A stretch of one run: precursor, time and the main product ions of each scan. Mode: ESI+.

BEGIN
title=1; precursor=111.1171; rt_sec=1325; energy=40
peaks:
m=69.070 i=100.00
m=55.055 i=91.63
m=83.061 i=88.03
m=70.065 i=83.72
m=70.040 i=63.85
m=88.005 i=40.69
END

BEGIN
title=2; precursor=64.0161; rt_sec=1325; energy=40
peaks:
m=50.156 i=100.00
END

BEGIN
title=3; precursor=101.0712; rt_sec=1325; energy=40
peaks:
m=59.061 i=100.00
m=55.055 i=54.53
m=83.049 i=45.64
m=73.969 i=42.96
END

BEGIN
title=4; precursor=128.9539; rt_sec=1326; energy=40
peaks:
m=128.953 i=100.00
m=89.995 i=23.61
m=71.885 i=23.02
END

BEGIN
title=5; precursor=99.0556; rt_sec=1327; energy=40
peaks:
m=99.056 i=100.00
m=56.081 i=9.08
m=55.018 i=7.33
END

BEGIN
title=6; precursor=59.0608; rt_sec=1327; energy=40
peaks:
m=59.061 i=100.00
m=56.258 i=2.24
END

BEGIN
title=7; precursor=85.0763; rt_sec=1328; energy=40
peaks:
m=85.076 i=100.00
m=68.025 i=66.55
END

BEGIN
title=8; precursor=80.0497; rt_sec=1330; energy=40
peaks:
m=80.050 i=100.00
m=70.364 i=3.32
END

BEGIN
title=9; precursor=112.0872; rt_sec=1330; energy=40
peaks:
m=95.061 i=100.00
m=112.087 i=86.54
m=105.893 i=44.55
m=72.065 i=36.38
END

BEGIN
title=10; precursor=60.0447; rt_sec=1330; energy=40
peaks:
m=60.045 i=100.00
m=57.540 i=5.17
END

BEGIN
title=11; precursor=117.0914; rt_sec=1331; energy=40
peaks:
m=115.055 i=100.00
END

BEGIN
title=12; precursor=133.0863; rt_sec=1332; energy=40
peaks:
m=105.070 i=100.00
END

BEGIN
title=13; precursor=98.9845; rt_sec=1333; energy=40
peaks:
m=98.984 i=100.00
m=82.029 i=3.50
m=55.019 i=2.61
END

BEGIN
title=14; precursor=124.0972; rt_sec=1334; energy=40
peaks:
m=83.060 i=100.00
END

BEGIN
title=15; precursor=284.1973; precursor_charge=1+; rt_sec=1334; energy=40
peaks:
m=239.140 i=100.00
m=89.060 i=93.45
m=57.070 i=87.47
m=278.943 i=60.50
m=81.920 i=58.00
m=60.081 i=51.77
m=113.985 i=47.01
END

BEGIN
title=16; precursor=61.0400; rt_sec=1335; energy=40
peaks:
m=61.040 i=100.00
m=53.713 i=1.65
m=56.688 i=1.58
END

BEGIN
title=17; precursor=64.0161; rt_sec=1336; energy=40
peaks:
m=55.626 i=100.00
m=59.986 i=92.48
END

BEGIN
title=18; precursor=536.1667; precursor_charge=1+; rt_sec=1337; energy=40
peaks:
m=299.063 i=100.00
m=167.056 i=43.58
m=73.047 i=36.30
m=91.058 i=25.49
m=149.046 i=19.20
m=344.975 i=17.44
m=281.053 i=16.77
m=415.038 i=12.41
m=523.589 i=11.71
m=283.032 i=11.32
m=515.016 i=11.24
m=359.030 i=10.78
m=429.059 i=10.14
m=57.924 i=10.05
m=182.176 i=9.29
END

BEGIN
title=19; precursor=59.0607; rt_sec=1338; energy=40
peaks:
m=59.061 i=100.00
m=51.566 i=2.23
m=54.482 i=1.85
END

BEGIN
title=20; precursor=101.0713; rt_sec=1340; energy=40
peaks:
m=59.061 i=100.00
m=101.072 i=45.78
m=50.482 i=35.45
m=78.774 i=30.49
END

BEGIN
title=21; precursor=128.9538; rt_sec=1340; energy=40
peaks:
m=128.954 i=100.00
m=50.931 i=23.27
m=77.924 i=22.27
END

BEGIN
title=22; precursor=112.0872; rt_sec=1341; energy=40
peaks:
m=112.087 i=100.00
m=95.061 i=89.28
m=72.948 i=31.31
m=69.946 i=28.89
END

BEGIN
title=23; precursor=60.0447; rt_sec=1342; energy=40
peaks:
m=60.045 i=100.00
m=60.056 i=55.91
m=60.081 i=29.93
END

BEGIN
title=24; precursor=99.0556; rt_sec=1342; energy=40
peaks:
m=99.055 i=100.00
m=82.029 i=7.86
END

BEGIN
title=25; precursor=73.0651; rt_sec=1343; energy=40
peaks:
m=73.065 i=100.00
m=73.029 i=5.28
END

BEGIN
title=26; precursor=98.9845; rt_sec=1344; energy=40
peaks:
m=98.984 i=100.00
m=76.917 i=2.66
END

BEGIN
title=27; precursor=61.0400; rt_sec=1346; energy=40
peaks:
m=61.040 i=100.00
m=54.070 i=1.32
m=58.862 i=1.22
END

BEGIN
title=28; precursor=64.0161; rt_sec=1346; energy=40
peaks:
m=54.667 i=100.00
m=53.067 i=84.28
END

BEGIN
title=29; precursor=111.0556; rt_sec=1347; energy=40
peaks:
m=111.056 i=100.00
m=83.061 i=36.36
m=69.070 i=29.61
m=70.065 i=28.83
m=70.040 i=22.84
m=55.055 i=13.18
m=88.004 i=12.87
END

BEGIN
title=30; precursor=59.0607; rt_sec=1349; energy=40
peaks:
m=59.061 i=100.00
m=59.049 i=18.48
END

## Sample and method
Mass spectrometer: Thermo Q Exactive HF-X Orbitrap
Method: positive ion data-dependent MS/MS
Run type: pooled QC
Sample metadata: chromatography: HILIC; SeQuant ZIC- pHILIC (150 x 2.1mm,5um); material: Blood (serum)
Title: Aromatic Microbial Metabolite Hippuric Acid Potentiates Pro-Inflammatory Responses in Macrophages through TLR-MyD88 Signaling and Lipid Remodeling - Non-targeted metabolomics of C57BL/6 mice infected with Escherichia coli
